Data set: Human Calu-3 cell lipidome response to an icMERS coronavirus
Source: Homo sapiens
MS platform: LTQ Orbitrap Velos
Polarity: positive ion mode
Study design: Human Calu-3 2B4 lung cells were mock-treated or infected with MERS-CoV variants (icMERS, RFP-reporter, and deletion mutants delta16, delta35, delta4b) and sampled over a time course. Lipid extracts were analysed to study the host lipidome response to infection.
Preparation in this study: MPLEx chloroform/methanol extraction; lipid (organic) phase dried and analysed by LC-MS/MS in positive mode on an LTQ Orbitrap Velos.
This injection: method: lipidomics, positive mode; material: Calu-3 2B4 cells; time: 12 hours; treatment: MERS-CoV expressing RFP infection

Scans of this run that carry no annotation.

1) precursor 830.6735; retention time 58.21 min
184.034 (999)
470.426 (119)
631.756 (817)
645.738 (546)
689.763 (379)
771.643 (766)
772.810 (319)
787.076 (122)
787.721 (169)
812.916 (355)

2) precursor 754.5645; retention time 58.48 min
361.281 (156)
362.301 (245)
363.298 (169)
390.287 (115)
392.322 (723)
393.310 (999)
394.301 (514)
613.618 (770)
735.634 (70)
736.621 (288)

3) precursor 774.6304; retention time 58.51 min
184.003 (999)
184.995 (178)
186.019 (33)
414.278 (35)
463.369 (12)
481.300 (21)
633.617 (83)
651.652 (34)
731.591 (457)

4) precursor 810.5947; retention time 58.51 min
146.982 (999)
184.074 (342)
265.253 (27)
467.254 (55)
469.269 (18)
605.551 (539)
627.532 (869)
628.541 (23)
751.525 (287)
810.599 (115)

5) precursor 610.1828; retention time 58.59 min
149.045 (142)
221.084 (303)
239.095 (89)
266.999 (123)
281.051 (208)
285.010 (206)
299.062 (135)
355.070 (999)
400.985 (156)
415.037 (104)

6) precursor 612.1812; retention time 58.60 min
149.045 (222)
221.084 (378)
281.051 (192)
283.048 (136)
285.009 (214)
287.007 (160)
355.070 (707)
356.070 (495)
357.068 (999)
402.983 (179)

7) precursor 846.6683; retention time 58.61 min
183.981 (123)
659.813 (24)
661.604 (222)
663.538 (32)
705.644 (26)
786.646 (62)
787.673 (441)
788.693 (999)
789.504 (13)
828.901 (16)

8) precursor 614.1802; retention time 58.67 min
149.045 (178)
221.084 (246)
223.081 (266)
283.048 (181)
287.007 (214)
355.070 (186)
356.070 (300)
357.067 (999)
358.068 (468)
359.065 (573)

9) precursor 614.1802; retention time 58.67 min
223.074 (49)
269.146 (47)
283.038 (55)
355.082 (195)
356.106 (283)
357.102 (999)
358.092 (482)
359.083 (682)
581.162 (99)
597.316 (47)

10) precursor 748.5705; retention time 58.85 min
183.990 (450)
184.992 (84)
186.082 (24)
605.629 (86)
606.678 (138)
607.635 (999)

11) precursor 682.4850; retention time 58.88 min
283.311 (530)
311.353 (280)
426.414 (460)
536.667 (433)
537.603 (232)
584.576 (208)
664.248 (278)
664.863 (440)
665.636 (999)
674.029 (484)

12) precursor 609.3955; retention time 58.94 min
149.045 (78)
221.084 (180)
281.051 (109)
285.009 (142)
355.070 (455)
440.207 (236)
441.210 (256)
496.269 (430)
497.272 (999)
553.337 (187)

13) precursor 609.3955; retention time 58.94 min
221.064 (48)
267.041 (27)
281.063 (40)
355.106 (999)
371.198 (60)
496.384 (25)
497.435 (76)
552.423 (193)
553.418 (714)
577.267 (40)

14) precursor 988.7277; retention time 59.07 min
646.542 (253)
713.706 (157)
788.713 (125)
794.832 (307)
836.531 (190)
911.982 (164)
930.899 (129)
969.891 (157)
970.802 (999)
972.786 (333)

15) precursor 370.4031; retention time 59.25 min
329.030 (11)
352.413 (999)
353.413 (155)

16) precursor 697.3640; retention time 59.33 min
209.197 (17)
223.279 (14)
305.327 (215)
323.354 (999)
340.043 (316)
677.880 (24)
679.028 (94)
680.330 (718)

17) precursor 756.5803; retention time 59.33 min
95.085 (50)
146.982 (63)
184.073 (86)
363.290 (584)
364.292 (999)
365.295 (652)
392.293 (112)
393.296 (176)
394.299 (97)
697.515 (135)

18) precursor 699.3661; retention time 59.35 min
294.305 (55)
305.367 (116)
323.335 (692)
324.336 (305)
325.330 (334)
340.069 (89)
341.033 (85)
342.027 (183)
680.862 (70)
682.232 (999)

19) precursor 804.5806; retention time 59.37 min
359.299 (73)
387.331 (55)
392.333 (476)
413.324 (219)
418.361 (145)
446.384 (439)
605.617 (999)
619.668 (70)
663.744 (58)
786.642 (149)

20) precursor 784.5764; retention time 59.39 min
183.987 (301)
599.628 (21)
600.606 (70)
601.613 (106)
643.630 (999)
702.421 (44)
723.650 (67)
724.647 (697)
725.583 (941)
726.640 (39)

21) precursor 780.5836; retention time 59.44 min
387.381 (169)
388.364 (270)
392.391 (676)
393.368 (766)
394.352 (292)
418.373 (244)
421.388 (151)
639.681 (999)
721.650 (286)
762.725 (227)

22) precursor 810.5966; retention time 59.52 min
95.085 (18)
146.982 (999)
184.073 (366)
265.252 (23)
467.254 (64)
469.269 (20)
605.551 (550)
627.532 (779)
751.524 (201)
810.598 (74)

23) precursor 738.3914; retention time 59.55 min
266.310 (30)
295.316 (123)
378.246 (121)
400.283 (65)
575.685 (49)
597.618 (54)
615.662 (36)
679.519 (53)
695.553 (999)
720.745 (41)

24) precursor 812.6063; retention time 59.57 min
146.982 (999)
184.073 (947)
207.998 (144)
605.550 (102)
606.553 (406)
607.557 (116)
627.531 (90)
628.535 (436)
629.539 (122)
752.527 (78)

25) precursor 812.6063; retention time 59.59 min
184.037 (76)
207.975 (14)
605.714 (15)
627.729 (62)
628.701 (169)
629.688 (54)
725.709 (13)
751.858 (124)
752.691 (999)
753.641 (345)

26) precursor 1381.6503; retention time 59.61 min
723.704 (458)
736.686 (508)
788.752 (709)
814.791 (999)
855.773 (690)
1028.932 (438)
1280.482 (892)
1326.431 (431)
1337.127 (663)
1363.225 (602)

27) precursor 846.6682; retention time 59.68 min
184.028 (114)
647.691 (30)
660.667 (44)
661.696 (999)
705.669 (440)
786.674 (86)
787.632 (527)
788.761 (393)
803.618 (236)
828.717 (74)

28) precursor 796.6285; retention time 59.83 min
184.003 (320)
369.411 (14)
615.717 (25)
616.758 (12)
654.874 (26)
655.724 (999)
735.792 (13)
736.690 (136)
737.685 (88)
752.667 (15)

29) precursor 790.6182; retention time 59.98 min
125.000 (27)
146.982 (53)
184.073 (999)
185.077 (210)
186.078 (162)
187.081 (26)
387.290 (26)
609.519 (16)
668.594 (60)
733.512 (61)

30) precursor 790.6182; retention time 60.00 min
183.984 (186)
185.003 (61)
361.267 (62)
387.294 (410)
406.323 (999)
432.325 (341)
607.612 (290)
651.619 (111)
733.540 (120)
774.631 (172)

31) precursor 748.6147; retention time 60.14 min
184.013 (999)
184.985 (242)
185.994 (89)
364.329 (155)
385.346 (50)
563.698 (31)
605.679 (72)
606.667 (80)
607.661 (653)
730.722 (38)

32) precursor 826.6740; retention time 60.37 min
120.966 (65)
164.008 (67)
184.073 (999)
185.077 (133)
186.078 (52)
222.014 (94)
487.221 (45)
627.535 (40)
685.553 (128)
783.529 (114)

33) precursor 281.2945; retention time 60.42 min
95.074 (37)
137.144 (42)
163.191 (97)
170.131 (46)
183.195 (48)
184.196 (54)
198.255 (52)
247.258 (702)
263.245 (120)
265.258 (999)

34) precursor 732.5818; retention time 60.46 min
184.073 (999)
339.289 (270)
340.293 (415)
341.296 (262)
364.262 (64)
365.264 (86)
367.321 (349)
368.324 (601)
369.327 (427)
393.296 (62)

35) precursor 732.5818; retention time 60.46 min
364.289 (759)
365.288 (999)
366.275 (489)
367.328 (175)
368.314 (343)
369.319 (233)
392.349 (537)
393.307 (839)
394.285 (477)
714.631 (490)

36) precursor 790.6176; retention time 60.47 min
184.025 (759)
185.043 (168)
186.118 (39)
591.742 (17)
605.656 (999)
731.716 (11)
732.800 (14)
747.699 (25)
772.824 (10)

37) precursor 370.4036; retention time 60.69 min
95.105 (37)
111.134 (31)
125.119 (29)
195.081 (37)
296.324 (41)
324.374 (88)
329.174 (118)
334.393 (79)
353.431 (999)
355.180 (57)

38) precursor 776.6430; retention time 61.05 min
184.036 (999)
185.008 (204)
186.013 (54)
652.691 (603)
653.410 (22)
733.705 (19)

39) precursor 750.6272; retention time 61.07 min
183.993 (999)
184.986 (243)
185.992 (59)
511.520 (13)
626.667 (135)
707.650 (18)
750.631 (24)

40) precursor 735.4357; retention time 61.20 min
183.997 (813)
322.034 (267)
361.439 (375)
379.412 (999)
589.717 (289)
592.676 (196)
593.692 (631)
594.693 (433)
611.633 (493)
718.502 (293)

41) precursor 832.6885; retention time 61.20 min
93.070 (35)
95.085 (38)
119.086 (24)
125.000 (42)
146.982 (27)
184.073 (999)
185.077 (61)
348.362 (67)
387.289 (450)
446.340 (104)

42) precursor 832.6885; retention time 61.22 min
183.961 (38)
387.267 (307)
418.401 (16)
446.360 (999)
447.399 (20)
633.623 (56)
647.672 (36)
691.625 (172)
773.594 (45)
814.622 (114)

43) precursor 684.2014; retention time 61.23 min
149.045 (251)
221.084 (443)
225.043 (243)
281.051 (185)
285.010 (167)
341.018 (999)
355.070 (625)
359.029 (693)
400.985 (161)
429.088 (372)

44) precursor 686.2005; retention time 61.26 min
221.084 (752)
341.018 (923)
342.018 (547)
343.015 (915)
355.070 (819)
357.067 (866)
359.028 (639)
361.026 (688)
429.088 (545)
431.087 (999)

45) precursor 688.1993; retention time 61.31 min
149.045 (375)
221.084 (386)
223.080 (333)
341.018 (309)
342.018 (351)
343.015 (999)
344.015 (404)
345.014 (371)
357.068 (576)
361.026 (688)

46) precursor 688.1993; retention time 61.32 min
343.044 (190)
345.049 (92)
357.107 (247)
358.104 (85)
359.156 (120)
429.156 (143)
430.166 (280)
431.139 (999)
432.168 (657)
433.135 (892)

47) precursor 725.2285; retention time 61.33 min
361.264 (401)
364.273 (999)
365.282 (395)
600.630 (247)
601.754 (182)
666.625 (320)
681.673 (467)
682.610 (221)
706.774 (265)
707.715 (273)

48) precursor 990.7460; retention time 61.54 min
607.845 (123)
648.843 (411)
708.771 (163)
777.889 (143)
810.950 (576)
811.990 (134)
828.791 (108)
879.058 (102)
954.719 (113)
972.954 (999)

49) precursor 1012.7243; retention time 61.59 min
850.674 (116)
851.678 (21)
1012.727 (999)

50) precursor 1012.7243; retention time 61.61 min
850.804 (999)
851.807 (200)

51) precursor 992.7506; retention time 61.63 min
524.607 (288)
650.791 (267)
659.634 (267)
668.484 (247)
774.657 (240)
810.675 (352)
933.669 (602)
956.933 (284)
974.698 (999)
975.963 (468)

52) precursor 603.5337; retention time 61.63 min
95.085 (703)
97.101 (396)
109.101 (488)
121.101 (460)
123.117 (221)
135.117 (470)
149.133 (253)
247.242 (238)
265.253 (431)
603.529 (999)

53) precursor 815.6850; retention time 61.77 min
184.016 (999)
185.018 (176)
186.004 (61)
630.653 (45)
661.774 (16)
691.669 (13)
717.636 (23)
755.710 (12)
756.725 (30)
797.751 (223)

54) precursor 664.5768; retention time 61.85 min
341.318 (50)
342.296 (106)
343.299 (60)
551.389 (45)
552.372 (155)
607.401 (131)
608.433 (999)
629.562 (81)
646.630 (95)
647.593 (267)

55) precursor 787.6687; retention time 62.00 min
184.036 (999)
185.010 (19)
624.798 (82)
625.744 (420)
641.748 (13)
663.685 (91)
689.565 (32)
769.795 (118)

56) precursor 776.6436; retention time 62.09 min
183.991 (999)
184.986 (217)
185.976 (50)
511.551 (11)
652.687 (127)
733.639 (11)

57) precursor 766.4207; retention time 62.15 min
120.966 (189)
146.982 (168)
164.008 (221)
184.073 (999)
294.315 (97)
295.318 (91)
322.347 (72)
668.474 (184)
707.497 (89)
723.529 (158)

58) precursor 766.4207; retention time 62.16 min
183.997 (135)
406.436 (51)
428.333 (40)
625.654 (160)
641.784 (40)
643.788 (48)
668.612 (220)
707.634 (549)
723.632 (999)
748.878 (48)

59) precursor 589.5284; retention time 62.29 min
279.279 (164)
471.552 (52)
475.368 (60)
529.553 (47)
531.682 (175)
553.677 (76)
570.105 (45)
571.632 (999)
572.622 (200)
573.692 (99)

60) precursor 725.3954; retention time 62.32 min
167.122 (11)
277.198 (13)
333.364 (231)
340.032 (246)
351.331 (999)
351.933 (21)
364.310 (16)
706.050 (11)
707.246 (69)
708.389 (400)

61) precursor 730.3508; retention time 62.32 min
184.045 (10)
339.308 (213)
364.300 (175)
367.354 (54)
390.452 (11)
392.310 (999)
712.001 (20)
712.654 (149)

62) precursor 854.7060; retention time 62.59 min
125.000 (32)
146.982 (38)
184.073 (999)
185.077 (51)
186.078 (46)
670.608 (44)
671.613 (367)
713.586 (32)
795.608 (212)
811.563 (42)

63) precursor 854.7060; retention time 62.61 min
184.077 (68)
655.669 (455)
671.880 (56)
713.706 (98)
794.786 (78)
795.722 (999)
796.854 (146)
811.709 (193)
819.905 (62)
836.889 (275)

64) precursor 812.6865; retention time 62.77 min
619.858 (53)
630.828 (202)
631.769 (999)
632.710 (334)
633.736 (107)
634.716 (37)
648.860 (98)
649.761 (434)
650.724 (142)
752.703 (33)

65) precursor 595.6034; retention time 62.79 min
310.371 (999)
311.345 (461)
312.319 (63)
327.370 (176)
328.381 (282)
329.357 (103)
576.652 (81)
577.693 (104)

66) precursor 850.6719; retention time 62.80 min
184.073 (110)
850.673 (999)

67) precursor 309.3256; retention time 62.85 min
136.970 (56)
168.998 (74)
175.114 (68)
250.066 (113)
266.119 (63)
267.069 (58)
273.258 (160)
281.252 (63)
291.238 (999)
292.299 (102)

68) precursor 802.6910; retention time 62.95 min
183.991 (999)
184.988 (96)
603.607 (19)
661.748 (51)
759.700 (39)
783.745 (47)
784.728 (100)
802.689 (228)

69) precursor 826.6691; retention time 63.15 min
183.946 (759)
184.840 (19)
221.964 (31)
627.575 (257)
685.085 (38)
685.700 (999)
725.600 (49)
766.705 (25)
767.724 (106)
808.865 (25)

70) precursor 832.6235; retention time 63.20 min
184.025 (259)
184.988 (31)
385.342 (221)
446.525 (25)
448.418 (999)
633.790 (32)
647.688 (19)
691.657 (49)
789.678 (114)
814.768 (210)

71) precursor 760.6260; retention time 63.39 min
184.041 (216)
364.318 (61)
365.328 (70)
392.385 (68)
393.369 (98)
420.391 (106)
421.407 (144)
422.406 (76)
619.717 (999)
742.748 (69)

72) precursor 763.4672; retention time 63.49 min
183.965 (999)
184.924 (148)
282.998 (164)
389.391 (329)
407.422 (608)
506.171 (184)
620.679 (158)
621.691 (457)
622.671 (251)
665.718 (155)

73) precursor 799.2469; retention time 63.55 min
184.034 (859)
185.051 (69)
657.804 (147)
658.875 (91)
738.688 (126)
739.678 (999)
740.730 (208)
755.658 (83)
780.770 (86)
781.797 (140)

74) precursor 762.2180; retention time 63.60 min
184.050 (458)
185.044 (59)
281.051 (47)
283.051 (87)
505.214 (90)
506.229 (52)
507.211 (87)
619.743 (86)
620.735 (999)
621.703 (165)

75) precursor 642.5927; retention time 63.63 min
194.924 (80)
219.089 (79)
264.269 (374)
278.284 (307)
322.214 (103)
355.956 (84)
357.357 (116)
360.665 (79)
360.961 (86)
624.618 (999)

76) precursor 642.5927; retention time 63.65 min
339.306 (137)
340.382 (294)
341.305 (366)
342.332 (322)
343.410 (205)
369.403 (96)
537.607 (91)
607.607 (999)
624.750 (832)
625.680 (968)

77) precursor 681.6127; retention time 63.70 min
409.404 (83)
535.655 (113)
621.531 (127)
623.484 (125)
624.829 (110)
625.523 (232)
647.589 (75)
663.616 (999)
664.720 (523)
672.907 (90)

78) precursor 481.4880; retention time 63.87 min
125.116 (67)
139.121 (60)
149.140 (55)
153.168 (51)
163.173 (52)
167.147 (53)
181.200 (51)
294.368 (53)
425.662 (999)
427.465 (911)

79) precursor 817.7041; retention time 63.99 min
184.012 (999)
184.995 (258)
186.026 (82)
758.686 (13)
798.871 (19)
799.791 (249)

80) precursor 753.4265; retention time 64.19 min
305.382 (18)
340.068 (226)
360.411 (11)
361.422 (315)
378.179 (24)
379.421 (999)
392.395 (18)
709.737 (10)
736.263 (345)

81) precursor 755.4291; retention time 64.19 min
340.005 (160)
341.075 (88)
342.002 (221)
361.415 (285)
363.359 (285)
379.382 (999)
380.393 (600)
695.495 (108)
696.632 (110)
738.316 (809)

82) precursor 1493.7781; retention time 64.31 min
747.482 (391)
786.767 (251)
847.547 (358)
849.846 (243)
871.476 (386)
877.651 (276)
1151.114 (340)
1434.281 (574)
1475.086 (370)
1476.310 (999)

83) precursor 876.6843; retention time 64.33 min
183.969 (490)
526.351 (23)
691.758 (47)
733.946 (29)
734.724 (179)
735.709 (999)
816.757 (143)
817.677 (94)
832.648 (179)
833.692 (144)

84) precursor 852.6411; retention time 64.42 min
91.054 (23)
95.085 (40)
119.085 (30)
125.000 (30)
133.101 (25)
184.073 (999)
203.179 (47)
330.279 (30)
425.399 (277)
711.629 (249)

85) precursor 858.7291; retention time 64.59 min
183.963 (296)
474.402 (428)
496.458 (130)
659.609 (88)
673.693 (139)
717.718 (221)
735.737 (94)
799.706 (88)
815.644 (999)
840.922 (329)

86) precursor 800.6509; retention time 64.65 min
184.007 (999)
461.427 (22)
504.447 (35)
560.479 (22)
659.721 (165)
739.742 (42)
740.706 (428)
741.677 (146)
781.836 (23)
782.785 (28)

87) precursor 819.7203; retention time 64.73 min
184.015 (999)
185.025 (243)
186.023 (81)
634.756 (35)
678.630 (15)
721.656 (11)
759.787 (12)
760.798 (22)
801.842 (129)

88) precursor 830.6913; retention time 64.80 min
183.962 (999)
184.952 (214)
185.998 (69)
631.587 (39)
668.705 (43)
688.752 (80)
689.683 (636)
771.602 (58)
787.607 (46)
812.793 (50)

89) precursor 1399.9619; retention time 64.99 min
547.674 (327)
576.137 (367)
823.634 (943)
825.440 (560)
846.835 (347)
851.585 (999)
882.063 (613)
1290.131 (479)
1340.416 (425)
1370.361 (378)

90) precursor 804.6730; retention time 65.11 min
104.107 (10)
125.000 (34)
184.073 (999)
185.077 (171)
186.077 (37)
804.677 (71)

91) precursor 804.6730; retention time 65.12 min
184.024 (999)
185.008 (195)
186.098 (39)
605.681 (13)
663.733 (17)
680.791 (29)
745.702 (10)
786.924 (11)

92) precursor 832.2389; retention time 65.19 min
149.045 (278)
184.073 (639)
221.084 (430)
281.051 (452)
285.010 (182)
299.062 (290)
341.018 (250)
355.070 (999)
359.029 (165)
415.037 (228)

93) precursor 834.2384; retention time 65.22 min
120.966 (423)
149.045 (887)
184.073 (999)
221.084 (856)
225.043 (422)
281.051 (763)
285.009 (546)
299.062 (522)
355.070 (596)
357.068 (413)

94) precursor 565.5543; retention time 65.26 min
169.184 (154)
183.100 (158)
253.240 (233)
281.289 (510)
291.307 (230)
297.296 (262)
309.294 (999)
327.349 (165)
379.407 (148)
547.627 (233)

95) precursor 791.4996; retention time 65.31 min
183.999 (465)
417.469 (229)
435.458 (546)
605.690 (150)
606.653 (999)
645.722 (177)
649.744 (165)
650.727 (138)
667.730 (253)
693.755 (133)

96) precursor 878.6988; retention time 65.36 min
183.963 (999)
592.620 (24)
694.757 (12)
695.773 (22)
737.745 (138)
817.645 (18)
818.714 (225)
819.731 (155)
834.922 (13)
860.841 (20)

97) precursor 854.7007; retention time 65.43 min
184.012 (999)
184.925 (52)
655.726 (31)
673.846 (48)
674.886 (49)
691.842 (25)
713.752 (628)
794.749 (101)
795.812 (87)
836.853 (25)

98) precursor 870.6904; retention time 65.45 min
184.028 (999)
504.528 (19)
606.589 (27)
685.806 (55)
687.760 (22)
810.166 (24)
810.905 (34)
811.758 (107)
812.858 (89)
853.067 (28)

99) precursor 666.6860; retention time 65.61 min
151.072 (71)
153.989 (76)
267.288 (75)
311.294 (999)
442.211 (69)
466.049 (73)
497.268 (170)
498.276 (265)
526.001 (71)
554.342 (85)

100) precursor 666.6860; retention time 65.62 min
311.307 (354)
542.540 (66)
554.478 (61)
606.727 (46)
608.701 (80)
609.769 (147)
610.482 (483)
631.682 (85)
648.639 (999)
649.650 (269)
